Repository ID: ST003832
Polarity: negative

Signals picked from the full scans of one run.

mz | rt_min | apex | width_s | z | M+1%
348.917 | 12.03 | 5.1e4 | 14 | - | -
265.021 | 12.04 | 4.9e5 | 20 | 1 | 10
148.955 | 12.04 | 4.8e5 | 11 | - | -
89.992 | 12.04 | 4.5e5 | 14 | - | -
209.976 | 12.04 | 2.2e5 | 15 | - | -
233.012 | 12.04 | 1.7e5 | 12 | - | -
90.992 | 12.04 | 1.5e5 | 14 | - | -
110.970 | 12.04 | 1.5e5 | 14 | - | -
200.966 | 12.04 | 1.4e5 | 14 | - | -
88.991 | 12.04 | 1.3e5 | 11 | - | -
89.010 | 12.04 | 1.2e5 | 9 | - | -
135.025 | 12.04 | 8.7e4 | 9 | - | -
278.016 | 12.04 | 6.8e4 | 8 | - | -
175.017 | 12.04 | 6.0e4 | 15 | - | -
88.992 | 12.04 | 5.1e4 | 15 | - | -
204.980 | 12.04 | 4.3e4 | 8 | - | -
554.126 | 12.04 | 4.3e4 | 13 | - | -
296.027 | 12.04 | 4.2e4 | 18 | - | -
321.008 | 12.04 | 3.9e4 | 15 | - | -
180.990 | 12.04 | 3.8e4 | 89 | - | -
142.015 | 12.04 | 3.7e4 | 25 | - | -
175.086 | 12.04 | 3.6e4 | 23 | - | -
270.939 | 12.06 | 2.5e5 | 14 | - | -
376.895 | 12.06 | 3.9e4 | 8 | - | -
281.016 | 12.06 | 2.2e5 | 21 | - | -
273.006 | 12.06 | 1.7e5 | 14 | - | -
287.954 | 12.06 | 1.6e5 | 14 | - | -
88.985 | 12.06 | 1.2e5 | 6 | - | -
132.995 | 12.06 | 6.8e4 | 15 | - | -
306.078 | 12.06 | 6.0e4 | 17 | - | -
359.074 | 12.06 | 5.2e4 | 14 | 1 | 39
138.988 | 12.06 | 4.9e4 | 11 | - | -
382.053 | 12.06 | 4.8e4 | 23 | - | -
186.965 | 12.06 | 4.5e4 | 15 | - | -
125.025 | 12.06 | 4.4e4 | 26 | - | -
232.015 | 12.06 | 4.1e4 | 11 | - | -
263.005 | 12.06 | 3.8e4 | 18 | - | -
290.948 | 12.08 | 6.5e4 | 12 | - | -
366.928 | 12.09 | 9.6e4 | 14 | - | -
289.950 | 12.09 | 8.1e4 | 14 | 1 | 15
134.048 | 12.09 | 5.6e4 | 11 | - | -
211.972 | 12.09 | 4.4e4 | 15 | - | -
616.910 | 12.11 | 4.5e4 | 12 | 1 | 27
278.999 | 12.11 | 4.4e4 | 18 | - | -
594.927 | 12.13 | 1.5e5 | 12 | 1 | 30
408.023 | 12.13 | 5.9e4 | 9 | - | -
558.041 | 12.13 | 4.9e4 | 11 | 2 | 55
389.986 | 12.14 | 6.2e4 | 24 | - | -
175.018 | 12.14 | 4.8e4 | 12 | - | -
203.020 | 12.14 | 4.0e4 | 14 | - | -
275.018 | 12.14 | 3.8e4 | 17 | - | -
392.904 | 12.16 | 5.3e4 | 19 | - | -
128.036 | 12.17 | 5.6e5 | 12 | - | -
204.999 | 12.17 | 3.1e5 | 17 | - | -
402.996 | 12.17 | 3.0e5 | 18 | 1 | 13
261.073 | 12.17 | 7.9e4 | 12 | - | -
272.089 | 12.17 | 5.1e4 | 14 | - | -
230.987 | 12.17 | 3.7e4 | 50 | - | -
493.947 | 12.19 | 8.7e4 | 12 | 2 | 40
247.058 | 12.19 | 6.0e4 | 12 | - | -
251.962 | 12.19 | 5.1e5 | 18 | 2 | 22
390.982 | 12.19 | 2.2e5 | 26 | - | -
111.020 | 12.19 | 1.1e5 | 144 | - | -
709.121 | 12.19 | 6.1e4 | 29 | - | -
564.954 | 12.19 | 4.7e4 | 12 | 1 | 19
275.093 | 12.19 | 4.4e4 | 10 | - | -
509.060 | 12.19 | 3.9e4 | 11 | - | -
562.987 | 12.21 | 4.1e4 | 13 | - | -
336.051 | 12.22 | 3.3e5 | 12 | 1 | 9
339.056 | 12.22 | 3.3e5 | 13 | - | -
304.983 | 12.22 | 2.9e5 | 9 | 1 | 9
442.018 | 12.22 | 2.1e5 | 18 | 1 | 15
408.048 | 12.22 | 1.7e5 | 14 | - | -
272.042 | 12.22 | 1.5e5 | 14 | 1 | 13
390.037 | 12.22 | 1.5e5 | 14 | - | -
484.967 | 12.22 | 1.4e5 | 16 | - | -
217.036 | 12.22 | 1.4e5 | 20 | - | -
78.959 | 12.22 | 9.5e4 | 32 | - | -
138.971 | 12.22 | 6.2e4 | 14 | - | -
134.047 | 12.22 | 5.8e4 | 9 | - | -
272.993 | 12.22 | 5.0e4 | 8 | - | -
407.028 | 12.24 | 2.0e5 | 15 | - | -
293.052 | 12.24 | 1.3e5 | 15 | - | -
252.960 | 12.24 | 7.4e4 | 14 | - | -
174.041 | 12.24 | 1.2e5 | 18 | - | -
194.928 | 12.24 | 1.0e5 | 9 | - | -
118.942 | 12.24 | 9.5e4 | 14 | - | -
526.911 | 12.24 | 7.3e4 | 15 | - | -
602.915 | 12.24 | 6.2e4 | 11 | - | -
406.032 | 12.24 | 5.9e4 | 13 | - | -
304.068 | 12.24 | 3.7e4 | 23 | - | -
216.910 | 12.27 | 6.9e4 | 11 | - | -
158.925 | 12.27 | 4.9e4 | 28 | - | -
388.967 | 12.27 | 4.6e4 | 15 | - | -
159.067 | 12.27 | 3.6e4 | 114 | - | -
290.968 | 12.29 | 1.1e5 | 15 | - | -
365.037 | 12.32 | 1.7e5 | 19 | 1 | 14
293.998 | 12.32 | 1.3e5 | 17 | - | -
191.027 | 12.32 | 1.1e5 | 22 | - | -
138.985 | 12.32 | 5.7e4 | 22 | - | -
87.009 | 12.35 | 5.0e5 | 20 | - | -
294.994 | 12.35 | 4.4e5 | 20 | 1 | 6
372.972 | 12.35 | 4.4e5 | 15 | 1 | 12
371.976 | 12.35 | 9.3e4 | 17 | - | -
375.039 | 12.35 | 7.7e4 | 18 | - | -
450.949 | 12.35 | 6.3e4 | 8 | 1 | 22
130.999 | 12.35 | 4.0e4 | 96 | - | -
262.057 | 12.35 | 3.6e4 | 14 | - | -
338.990 | 12.37 | 3.2e5 | 23 | 1 | 9
191.011 | 12.37 | 2.0e5 | 11 | - | -
212.990 | 12.37 | 1.5e5 | 17 | - | -
140.036 | 12.37 | 4.2e4 | 80 | - | -
217.017 | 12.37 | 3.9e4 | 26 | - | -
85.030 | 12.40 | 3.1e5 | 9 | - | -
112.041 | 12.40 | 5.4e4 | 408 | - | -
127.040 | 12.40 | 4.7e4 | 392 | - | -
124.041 | 12.40 | 3.6e4 | 381 | - | -
191.029 | 12.42 | 1.8e5 | 17 | - | -
252.469 | 12.42 | 7.0e4 | 15 | - | -
191.032 | 12.42 | 6.6e4 | 17 | - | -
125.036 | 12.42 | 4.0e4 | 389 | - | -
504.946 | 12.44 | 9.6e4 | 20 | - | -
76.970 | 12.45 | 2.0e5 | 249 | - | -
191.088 | 12.45 | 8.5e4 | 11 | - | -
213.002 | 12.45 | 6.8e4 | 17 | - | -
251.470 | 12.47 | 4.6e5 | 17 | 2 | 19
503.961 | 12.47 | 7.7e4 | 20 | - | -
134.048 | 12.47 | 5.8e4 | 6 | - | -
525.927 | 12.47 | 4.2e4 | 18 | - | -
604.072 | 12.49 | 1.2e5 | 14 | - | -
128.036 | 12.50 | 5.6e5 | 11 | - | -
87.009 | 12.50 | 4.7e5 | 15 | - | -
503.946 | 12.50 | 2.5e5 | 17 | - | -
154.999 | 12.50 | 2.1e5 | 144 | - | -
205.036 | 12.50 | 1.1e5 | 15 | - | -
259.010 | 12.50 | 7.0e4 | 14 | - | -
321.047 | 12.50 | 5.0e4 | 63 | - | -
146.025 | 12.50 | 4.1e4 | 249 | - | -
277.021 | 12.50 | 4.0e4 | 11 | - | -
220.179 | 12.50 | 3.8e4 | 4 | - | -
521.958 | 12.50 | 3.8e4 | 17 | - | -
88.041 | 12.50 | 3.8e4 | 327 | - | -
354.062 | 12.52 | 6.8e4 | 13 | - | -
191.091 | 12.53 | 6.5e4 | 12 | - | -
101.061 | 12.53 | 4.3e4 | 375 | - | -
100.012 | 12.53 | 3.8e4 | 166 | - | -
402.012 | 12.55 | 7.7e4 | 19 | - | -
277.057 | 12.55 | 5.7e4 | 19 | - | -
505.948 | 12.55 | 3.6e4 | 17 | - | -
128.036 | 12.58 | 4.6e5 | 5 | - | -
344.979 | 12.60 | 4.0e4 | 22 | - | -
381.049 | 12.62 | 4.4e5 | 14 | - | -
360.058 | 12.62 | 4.2e5 | 23 | - | -
337.042 | 12.62 | 9.8e4 | 16 | - | -
385.064 | 12.62 | 6.7e4 | 23 | 1 | 18
186.041 | 12.63 | 3.1e5 | 23 | 1 | 7
363.039 | 12.63 | 1.7e5 | 16 | - | -
380.053 | 12.63 | 1.1e5 | 16 | - | -
175.019 | 12.63 | 6.1e4 | 19 | - | -
134.048 | 12.63 | 5.7e4 | 12 | - | -
361.062 | 12.65 | 6.2e4 | 22 | - | -
326.062 | 12.65 | 3.8e4 | 12 | - | -
87.009 | 12.68 | 4.0e5 | 256 | - | -
268.992 | 12.68 | 9.3e4 | 14 | 1 | 12
197.007 | 12.68 | 9.0e4 | 23 | - | -
175.017 | 12.68 | 6.5e4 | 36 | - | -
346.079 | 12.68 | 5.4e4 | 14 | 1 | 17
382.053 | 12.68 | 5.4e4 | 15 | - | -
286.069 | 12.68 | 5.1e4 | 11 | 1 | 22
175.086 | 12.68 | 3.9e4 | 14 | - | -
304.079 | 12.70 | 2.6e5 | 14 | 1 | 11
333.047 | 12.70 | 2.2e5 | 28 | - | -
367.053 | 12.70 | 1.3e5 | 60 | - | -
305.052 | 12.70 | 7.6e4 | 85 | - | -
318.084 | 12.70 | 6.6e4 | 19 | - | -
362.043 | 12.70 | 4.2e4 | 15 | - | -
263.041 | 12.71 | 8.3e4 | 14 | - | -
78.959 | 12.71 | 4.5e4 | 11 | - | -
174.017 | 12.71 | 4.0e4 | 22 | - | -
290.975 | 12.73 | 4.1e4 | 17 | - | -
128.036 | 12.73 | 4.9e5 | 12 | - | -
130.023 | 12.73 | 1.1e5 | 119 | - | -
291.036 | 12.73 | 4.6e4 | 40 | - | -
330.048 | 12.75 | 1.5e5 | 31 | - | -
351.058 | 12.75 | 9.1e4 | 25 | - | -
349.042 | 12.76 | 8.5e4 | 17 | 1 | 18
319.032 | 12.78 | 3.4e5 | 19 | 1 | 12
123.902 | 12.78 | 6.5e4 | 81 | - | -
85.030 | 12.81 | 3.2e5 | 39 | - | -
318.048 | 12.81 | 4.8e4 | 31 | - | -
355.051 | 12.81 | 3.6e4 | 14 | - | -
233.031 | 12.83 | 9.1e4 | 29 | - | -
422.089 | 12.83 | 7.1e4 | 11 | 1 | 24
339.058 | 12.83 | 6.3e4 | 21 | - | -
134.048 | 12.91 | 5.9e4 | 26 | - | -
461.058 | 12.91 | 5.1e4 | 22 | 1 | 31
128.036 | 12.94 | 4.6e5 | 9 | - | -
326.044 | 12.94 | 6.6e4 | 11 | - | -
383.048 | 12.96 | 3.7e4 | 34 | - | -
307.066 | 12.96 | 4.4e4 | 13 | - | -
344.027 | 13.02 | 8.7e4 | 16 | 1 | 14
212.021 | 13.04 | 1.1e5 | 119 | - | -
78.959 | 13.04 | 4.7e4 | 14 | - | -
78.959 | 13.12 | 5.1e4 | 6 | - | -
253.003 | 13.12 | 3.6e4 | 33 | - | -
543.951 | 13.14 | 5.0e5 | 21 | - | -
337.042 | 13.14 | 1.3e5 | 15 | 1 | 12
545.951 | 13.14 | 8.4e4 | 21 | 1 | 30
427.055 | 13.14 | 4.0e4 | 23 | - | -
442.018 | 13.15 | 7.8e4 | 22 | - | -
565.934 | 13.17 | 9.2e4 | 25 | 1 | 30
128.036 | 13.17 | 4.9e5 | 14 | - | -
117.987 | 13.17 | 3.8e4 | 23 | - | -
271.473 | 13.19 | 1.6e5 | 22 | 2 | 26
544.954 | 13.20 | 1.6e5 | 19 | - | -
532.969 | 13.20 | 3.8e4 | 12 | 1 | 27
579.029 | 13.22 | 1.6e5 | 14 | 1 | 22
361.042 | 13.25 | 5.2e5 | 16 | 1 | 14
141.020 | 13.25 | 5.7e4 | 25 | - | -
134.047 | 13.25 | 5.3e4 | 20 | - | -
320.027 | 13.25 | 4.2e4 | 11 | - | -
90.972 | 13.27 | 4.6e4 | 372 | - | -
349.042 | 13.29 | 2.2e5 | 17 | 1 | 14
312.037 | 13.29 | 7.3e4 | 19 | 1 | 15
518.080 | 13.33 | 4.4e4 | 21 | 1 | 35
145.015 | 13.38 | 4.6e5 | 19 | - | -
240.871 | 13.38 | 6.0e4 | 28 | - | -
159.030 | 13.38 | 4.8e4 | 22 | - | -
238.871 | 13.38 | 4.0e4 | 22 | - | -
231.015 | 13.40 | 4.9e4 | 20 | - | -
245.031 | 13.45 | 4.0e4 | 11 | - | -
388.946 | 13.46 | 3.6e4 | 56 | - | -
347.027 | 13.56 | 3.7e5 | 20 | 1 | 14
232.925 | 13.56 | 1.2e5 | 22 | - | -
254.016 | 13.56 | 1.0e5 | 30 | - | -
198.955 | 13.56 | 8.9e4 | 346 | - | -
226.997 | 13.56 | 6.7e4 | 34 | - | -
251.016 | 13.56 | 4.3e4 | 19 | - | -
208.977 | 13.56 | 3.9e4 | 16 | - | -
128.036 | 13.59 | 5.0e5 | 40 | - | -
153.113 | 13.59 | 1.9e5 | 19 | - | -
298.914 | 13.61 | 4.8e4 | 70 | - | -
134.047 | 13.64 | 5.3e4 | 11 | - | -
228.932 | 13.69 | 4.6e4 | 34 | - | -
134.047 | 13.72 | 5.0e4 | 9 | - | -
148.986 | 13.77 | 4.2e4 | 14 | - | -
125.996 | 13.77 | 3.6e4 | 14 | - | -
87.045 | 13.79 | 4.7e4 | 305 | - | -
293.176 | 13.81 | 1.0e5 | 366 | - | -
365.038 | 13.81 | 4.3e4 | 14 | - | -
142.999 | 13.82 | 1.9e5 | 105 | - | -
317.016 | 13.82 | 9.7e4 | 18 | - | -
319.032 | 13.82 | 9.5e4 | 17 | - | -
292.978 | 13.82 | 9.2e4 | 14 | - | -
331.032 | 13.82 | 5.8e4 | 23 | - | -
370.956 | 13.84 | 9.5e4 | 15 | 1 | 13
220.179 | 13.84 | 3.7e4 | 8 | - | -
364.027 | 13.87 | 1.9e5 | 16 | - | -
170.994 | 13.87 | 1.4e5 | 29 | - | -
337.042 | 13.87 | 9.1e4 | 13 | 1 | 15
386.009 | 13.89 | 6.3e4 | 17 | - | -
88.004 | 13.90 | 2.0e5 | 35 | - | -
685.103 | 13.90 | 9.0e4 | 11 | 1 | 28
284.042 | 13.90 | 6.4e4 | 11 | - | -
345.059 | 13.90 | 5.4e4 | 14 | 1 | 27
364.015 | 13.90 | 4.5e4 | 14 | 1 | 16
196.062 | 13.90 | 4.1e4 | 15 | - | -
240.052 | 13.92 | 5.3e5 | 11 | 1 | 11
424.037 | 13.92 | 1.1e5 | 12 | - | -
641.136 | 13.92 | 5.8e4 | 9 | 1 | 38
440.023 | 13.92 | 3.7e4 | 14 | - | -
663.118 | 13.92 | 2.5e5 | 10 | 1 | 24
159.528 | 13.92 | 2.5e5 | 14 | 2 | 10
216.052 | 13.92 | 2.1e5 | 14 | 1 | 10
131.083 | 13.92 | 1.9e5 | 8 | - | -
502.014 | 13.92 | 1.1e5 | 10 | - | -
172.062 | 13.92 | 6.2e4 | 14 | - | -
358.019 | 13.95 | 7.2e4 | 17 | - | -
320.079 | 13.95 | 4.9e4 | 9 | - | -
707.083 | 13.95 | 4.6e4 | 12 | - | -
128.528 | 13.95 | 3.9e4 | 9 | - | -
101.025 | 13.97 | 5.2e5 | 6 | - | -
128.036 | 13.97 | 4.8e5 | 267 | - | -
516.158 | 13.99 | 5.6e4 | 13 | 1 | 22
494.175 | 13.99 | 3.8e4 | 11 | - | -
538.140 | 14.00 | 4.2e4 | 15 | 1 | 22
101.025 | 14.07 | 5.5e5 | 9 | - | -
145.015 | 14.07 | 4.9e5 | 121 | - | -
96.970 | 14.07 | 3.0e5 | 37 | - | -
289.021 | 14.07 | 4.0e4 | 17 | - | -
336.899 | 14.09 | 3.9e4 | 57 | - | -
131.083 | 14.10 | 4.4e5 | 20 | 1 | 5
205.095 | 14.10 | 1.4e5 | 28 | - | -
156.078 | 14.10 | 5.1e4 | 21 | - | -
369.199 | 14.13 | 1.4e5 | 15 | 1 | 12
178.060 | 14.13 | 9.3e4 | 25 | - | -
379.207 | 14.15 | 1.0e5 | 17 | - | -
347.217 | 14.15 | 4.0e4 | 17 | - | -
138.094 | 14.15 | 1.8e5 | 23 | - | -
127.999 | 14.15 | 7.5e4 | 48 | - | -
301.051 | 14.15 | 5.0e4 | 26 | - | -
134.048 | 14.15 | 4.9e4 | 9 | - | -
380.048 | 14.15 | 4.3e4 | 39 | - | -
195.087 | 14.18 | 3.0e5 | 25 | 1 | 7
188.021 | 14.18 | 5.7e4 | 49 | - | -
182.110 | 14.18 | 5.4e4 | 20 | - | -
251.016 | 14.18 | 4.4e4 | 32 | - | -
190.036 | 14.18 | 3.8e4 | 85 | - | -
245.088 | 14.20 | 5.1e4 | 21 | - | -
235.079 | 14.25 | 9.7e4 | 25 | - | -
213.085 | 14.25 | 3.7e4 | 25 | - | -
101.025 | 14.30 | 4.9e5 | 11 | - | -
147.030 | 14.41 | 5.5e5 | 90 | - | -
336.058 | 14.41 | 4.2e4 | 15 | - | -
226.997 | 14.43 | 6.3e4 | 33 | - | -
101.025 | 14.49 | 4.8e5 | 6 | - | -
281.249 | 14.51 | 4.4e4 | 3 | - | -
134.048 | 14.51 | 4.2e4 | 8 | - | -
111.009 | 14.56 | 5.5e5 | 33 | - | -
166.055 | 14.64 | 1.9e5 | 410 | - | -
134.047 | 14.67 | 3.6e4 | 6 | - | -
272.884 | 14.84 | 2.0e5 | 35 | - | -
127.004 | 14.85 | 1.4e5 | 12 | - | -
350.862 | 14.85 | 4.1e4 | 34 | - | -
116.929 | 14.90 | 5.5e5 | 42 | - | -
101.025 | 14.90 | 4.8e5 | 12 | - | -
192.912 | 14.90 | 4.1e4 | 43 | - | -
117.929 | 14.93 | 6.4e4 | 47 | - | -
195.906 | 14.95 | 1.4e5 | 40 | - | -
273.884 | 14.95 | 4.9e4 | 35 | - | -
101.025 | 14.98 | 4.9e5 | 8 | - | -
299.005 | 15.03 | 4.3e4 | 37 | - | -
127.004 | 15.08 | 1.4e5 | 40 | - | -
101.025 | 15.11 | 4.7e5 | 8 | - | -
134.047 | 15.16 | 4.5e4 | 11 | - | -
74.025 | 15.21 | 1.8e5 | 134 | - | -
258.921 | 15.21 | 1.1e5 | 306 | - | -
134.047 | 15.24 | 4.1e4 | 8 | - | -
173.958 | 15.42 | 1.0e5 | 237 | - | -
74.994 | 15.50 | 3.9e4 | 132 | - | -
173.010 | 15.52 | 5.4e5 | 81 | - | -
101.025 | 15.52 | 4.4e5 | 26 | - | -
121.030 | 15.52 | 1.7e5 | 68 | - | -
140.966 | 15.52 | 6.8e4 | 233 | - | -
238.892 | 15.52 | 4.6e4 | 22 | - | -
154.948 | 15.62 | 3.0e5 | 194 | - | -
232.925 | 15.62 | 1.9e5 | 188 | - | -
292.892 | 15.62 | 4.8e4 | 11 | - | -
310.903 | 15.62 | 4.3e4 | 31 | - | -
111.009 | 15.65 | 4.5e5 | 6 | - | -
75.009 | 15.65 | 2.4e5 | 9 | - | -
174.955 | 15.65 | 6.2e4 | 234 | - | -
74.994 | 15.65 | 3.7e4 | 23 | - | -
111.009 | 15.75 | 4.8e5 | 6 | - | -
147.030 | 15.78 | 4.7e5 | 127 | - | -
75.009 | 15.78 | 2.3e5 | 90 | - | -
127.004 | 15.78 | 1.2e5 | 9 | - | -
170.997 | 15.81 | 3.6e4 | 216 | - | -
194.940 | 15.83 | 4.5e4 | 203 | - | -
137.941 | 15.86 | 3.8e4 | 228 | - | -
101.025 | 15.91 | 4.2e5 | 5 | - | -
134.047 | 15.91 | 4.0e4 | 6 | - | -
101.025 | 15.99 | 4.2e5 | 6 | - | -
220.937 | 16.09 | 4.0e4 | 16 | - | -
74.994 | 16.12 | 3.6e4 | 16 | - | -
99.009 | 16.22 | 4.8e5 | 6 | - | -
96.970 | 16.25 | 2.2e5 | 20 | - | -
135.945 | 16.25 | 9.1e4 | 371 | - | -
406.904 | 16.25 | 8.0e4 | 200 | 1 | 28
101.025 | 16.30 | 4.9e5 | 20 | - | -
76.970 | 16.30 | 1.5e5 | 37 | - | -
237.125 | 16.30 | 9.3e4 | 364 | - | -
313.932 | 16.30 | 5.1e4 | 56 | - | -
235.954 | 16.30 | 4.9e4 | 3 | - | -
111.009 | 16.35 | 4.8e5 | 34 | - | -
156.944 | 16.35 | 4.5e4 | 231 | - | -
134.047 | 16.35 | 3.8e4 | 12 | - | -
127.004 | 16.45 | 1.1e5 | 51 | - | -
99.009 | 16.76 | 5.4e5 | 30 | - | -
101.025 | 16.76 | 5.0e5 | 9 | - | -
111.009 | 16.76 | 4.2e5 | 8 | - | -
121.030 | 16.84 | 1.5e5 | 62 | - | -
76.970 | 16.84 | 1.5e5 | 6 | - | -
101.025 | 16.87 | 4.2e5 | 6 | - | -
111.009 | 16.87 | 3.8e5 | 12 | - | -
94.993 | 16.87 | 1.4e5 | 134 | - | -
298.914 | 16.89 | 6.2e4 | 208 | - | -
76.970 | 17.00 | 1.5e5 | 9 | - | -
74.994 | 17.05 | 3.8e4 | 47 | - | -
328.926 | 17.07 | 1.2e5 | 208 | - | -
101.025 | 17.07 | 4.7e5 | 23 | - | -
111.009 | 17.07 | 3.9e5 | 6 | - | -
96.970 | 17.07 | 2.1e5 | 30 | - | -
320.897 | 17.13 | 4.9e4 | 224 | - | -
99.009 | 17.28 | 4.7e5 | 9 | - | -
250.948 | 17.33 | 1.0e5 | 176 | - | -
154.948 | 17.39 | 2.1e5 | 45 | - | -
76.970 | 17.39 | 1.5e5 | 23 | - | -
111.009 | 17.41 | 4.1e5 | 19 | - | -
172.971 | 17.41 | 6.8e4 | 163 | - | -
